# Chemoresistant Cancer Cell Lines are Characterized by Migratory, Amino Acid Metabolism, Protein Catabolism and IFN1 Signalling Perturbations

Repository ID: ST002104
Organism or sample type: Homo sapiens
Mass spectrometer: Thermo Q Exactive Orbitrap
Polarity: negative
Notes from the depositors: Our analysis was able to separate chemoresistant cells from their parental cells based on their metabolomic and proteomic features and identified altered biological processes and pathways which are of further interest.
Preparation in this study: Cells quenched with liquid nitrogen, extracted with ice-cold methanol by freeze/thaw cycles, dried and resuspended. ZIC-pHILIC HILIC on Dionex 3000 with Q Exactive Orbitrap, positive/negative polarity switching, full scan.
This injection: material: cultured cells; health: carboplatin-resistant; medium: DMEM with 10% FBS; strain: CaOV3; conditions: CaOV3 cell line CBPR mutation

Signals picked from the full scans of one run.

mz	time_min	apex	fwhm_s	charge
621.3034	3.57	1.2e6	14	-
241.1809	3.58	4.7e6	11	-
369.9695	3.58	2.5e6	9	-
230.8270	3.58	6.2e5	24	-
371.9676	3.60	3.3e6	7	-
367.0640	3.60	2.5e6	10	-
677.4952	3.60	1.1e6	20	-
713.4736	3.61	9.1e5	26	-
99.0813	3.61	7.5e5	23	-
696.5670	3.63	3.6e6	34	1
723.4258	3.63	1.4e6	5	-
289.1308	3.63	7.8e5	11	-
420.2965	3.63	5.9e5	5	-
319.7599	3.64	9.3e5	25	-
597.3033	3.64	8.5e5	22	-
391.2890	3.64	7.2e5	7	-
169.1231	3.66	3.5e6	10	-
498.2886	3.66	2.1e6	15	-
287.1397	3.66	1.4e6	9	-
667.5320	3.67	4.7e6	29	-
181.1232	3.67	3.0e6	10	-
253.1440	3.67	2.5e6	8	-
685.5432	3.67	2.4e6	19	1
283.3152	3.67	1.6e6	14	-
478.2935	3.67	1.4e6	28	1
283.2042	3.67	1.1e6	11	-
367.1137	3.67	1.1e6	11	-
168.1153	3.67	1.0e6	8	-
337.2378	3.67	9.4e5	6	-
376.2512	3.67	6.6e5	5	-
463.0146	3.67	6.3e5	8	-
684.5448	3.67	6.2e5	7	-
329.1905	3.69	1.7e6	10	-
427.2869	3.69	1.5e6	32	-
455.3185	3.69	1.0e6	29	-
215.1650	3.70	2.6e6	11	-
255.2106	3.70	2.5e6	5	-
582.3398	3.70	1.9e6	31	-
666.5359	3.70	1.2e6	31	-
98.9337	3.70	9.6e5	30	-
794.5461	3.70	8.9e5	19	-
329.2369	3.70	5.8e5	8	-
668.5358	3.72	2.0e6	20	-
298.7600	3.72	1.6e6	28	-
128.0351	3.72	1.2e6	37	-
226.1637	3.72	7.8e5	32	-
343.1702	3.72	7.1e5	11	-
713.5737	3.75	2.9e6	27	1
200.1415	3.75	2.1e6	12	-
741.6056	3.75	1.0e6	22	-
436.2803	3.75	1.0e6	17	-
500.2781	3.75	8.2e5	15	-
283.8009	3.75	7.4e5	23	-
488.5976	3.75	6.2e5	17	-
487.3052	3.76	3.1e6	38	-
249.0318	3.78	1.1e6	10	-
155.1076	3.78	1.1e6	13	-
255.2688	3.79	1.5e6	5	-
565.5577	3.79	8.4e5	27	-
420.2963	3.79	5.8e5	11	-
692.4016	3.81	1.8e6	12	-
460.3272	3.82	4.5e6	27	-
385.6950	3.82	3.6e6	37	-
474.6274	3.82	2.4e6	24	-
217.0521	3.82	1.0e6	10	-
430.9892	3.85	4.6e6	13	-
667.1894	3.85	4.3e6	9	1
663.3675	3.85	2.7e6	12	1
116.9343	3.85	6.8e5	20	-
333.1443	3.85	6.7e5	7	-
691.3988	3.87	4.3e6	11	-
369.0675	3.87	1.3e6	11	-
462.2983	3.87	7.3e5	7	-
519.9215	3.87	7.2e5	9	-
848.5931	3.87	5.8e5	11	-
563.5598	3.88	1.4e6	17	-
413.0235	3.88	1.2e6	9	-
561.5620	3.88	9.8e5	18	-
785.4251	3.88	8.0e5	9	-
390.6991	3.88	6.6e5	16	-
432.9871	3.90	3.6e6	13	1
432.2956	3.90	1.9e6	17	1
118.8968	3.90	1.5e6	25	-
209.8277	3.90	8.9e5	18	-
117.0344	3.90	8.6e5	9	-
417.0723	3.90	8.3e5	12	-
431.9922	3.90	7.8e5	12	-
203.8687	3.90	6.0e5	19	-
387.6934	3.91	1.7e6	27	-
461.3308	3.91	1.2e6	24	-
470.6315	3.91	1.1e6	22	-
134.8546	3.91	9.6e5	12	-
143.1015	3.93	6.3e5	5	-
554.3080	3.94	8.8e5	19	-
583.5245	3.94	7.3e5	10	-
472.6297	3.96	2.2e6	23	-
114.9362	3.96	1.3e6	24	-
94.9805	3.96	8.3e5	32	-
581.5261	3.96	7.2e5	18	-
556.3243	3.97	2.6e6	23	-
514.3257	3.97	2.2e6	27	1
538.4144	4.02	2.4e6	5	-
569.8422	4.02	1.9e6	4	-
566.4471	4.02	1.9e6	5	-
223.1314	4.03	2.7e6	8	-
242.1754	4.06	3.4e6	9	-
567.8430	4.08	4.8e6	21	-
199.7125	4.08	4.5e6	8	-
201.0971	4.09	4.1e6	10	-
390.9815	4.09	3.2e6	19	-
381.0128	4.11	3.5e6	9	-
92.0673	4.11	2.8e6	22	-
301.0452	4.12	3.3e6	19	-
239.1224	4.15	3.1e6	19	-
155.1436	4.15	3.1e6	10	-
482.9072	4.20	2.5e6	11	-
223.1314	4.20	1.9e6	11	-
379.0137	4.21	3.5e6	21	-
263.0707	4.23	3.8e6	17	-
569.8421	4.24	4.0e6	16	-
486.3430	4.24	3.5e6	16	-
538.4148	4.24	2.6e6	14	-
428.3058	4.27	3.3e6	6	-
540.4145	4.29	3.2e6	13	-
285.2710	4.29	2.8e6	5	-
201.0449	4.30	3.4e6	8	-
401.2902	4.32	2.1e6	10	-
129.0919	4.33	4.3e6	14	-
407.6570	4.35	1.6e6	8	-
89.0242	4.36	4.9e6	15	-
490.5954	4.36	2.0e6	11	-
492.5938	4.38	3.7e6	10	-
568.4476	4.38	3.1e6	7	-
487.3055	4.38	2.9e6	18	1
96.9354	4.38	1.8e6	11	-
821.5722	4.38	1.7e6	11	-
238.7563	4.38	1.5e6	7	-
383.6972	4.40	4.6e6	13	-
156.0665	4.40	3.1e6	9	-
792.5383	4.40	2.4e6	14	-
188.0752	4.40	2.2e6	9	-
231.1232	4.40	1.8e6	7	-
318.7238	4.40	1.7e6	10	-
192.6455	4.40	1.5e6	7	-
515.3275	4.40	1.1e6	5	-
487.3442	4.40	9.8e5	6	-
220.1790	4.40	7.2e5	8	-
818.5538	4.41	1.9e6	24	-
118.8970	4.41	1.7e6	9	-
185.8684	4.41	1.7e6	14	-
298.7603	4.41	1.6e6	8	-
373.2580	4.41	1.2e6	5	-
214.7972	4.41	1.1e6	4	-
589.1988	4.41	7.4e5	5	-
381.6990	4.43	2.7e6	10	-
474.6275	4.43	2.0e6	8	-
253.5568	4.43	1.5e6	6	-
141.0919	4.43	1.2e6	7	-
208.0102	4.43	9.2e5	5	-
293.1757	4.43	8.9e5	11	-
385.6950	4.44	4.0e6	8	-
514.3245	4.44	4.0e6	10	-
513.3281	4.44	3.7e6	15	-
451.3282	4.44	3.5e6	18	1
508.1207	4.44	2.2e6	8	-
472.6295	4.44	2.1e6	10	-
387.6933	4.44	1.7e6	7	-
255.1135	4.44	1.6e6	7	-
476.6265	4.44	1.3e6	5	-
190.0506	4.44	1.2e6	5	-
171.1023	4.44	1.1e6	7	-
98.9667	4.44	1.0e6	24	-
335.0867	4.44	7.2e5	7	-
581.5261	4.44	7.0e5	4	-
257.2051	4.44	6.8e5	4	-
820.5683	4.46	2.6e6	34	-
464.3011	4.47	1.6e6	6	-
392.6976	4.47	1.3e6	9	-
763.5592	4.47	1.0e6	9	-
238.1082	4.47	9.9e5	5	-
242.1866	4.49	4.7e6	5	-
427.2873	4.49	3.3e6	3	-
182.0457	4.49	3.3e6	4	-
372.1561	4.49	3.1e6	5	-
257.1757	4.49	2.7e6	4	-
174.0594	4.49	2.5e6	4	-
292.8016	4.49	2.1e6	4	-
279.0803	4.49	1.9e6	5	-
142.0508	4.49	1.7e6	4	-
149.0606	4.49	1.7e6	3	-
174.0225	4.49	1.5e6	3	-
101.0606	4.49	1.4e6	5	-
157.0868	4.49	1.3e6	5	-
127.0762	4.49	1.3e6	5	-
296.7977	4.49	1.1e6	5	-
464.1856	4.49	1.0e6	4	-
145.0867	4.49	7.6e5	7	-
85.0294	4.49	7.2e5	5	-
386.2986	4.49	7.2e5	17	-
178.0870	4.49	6.9e5	6	-
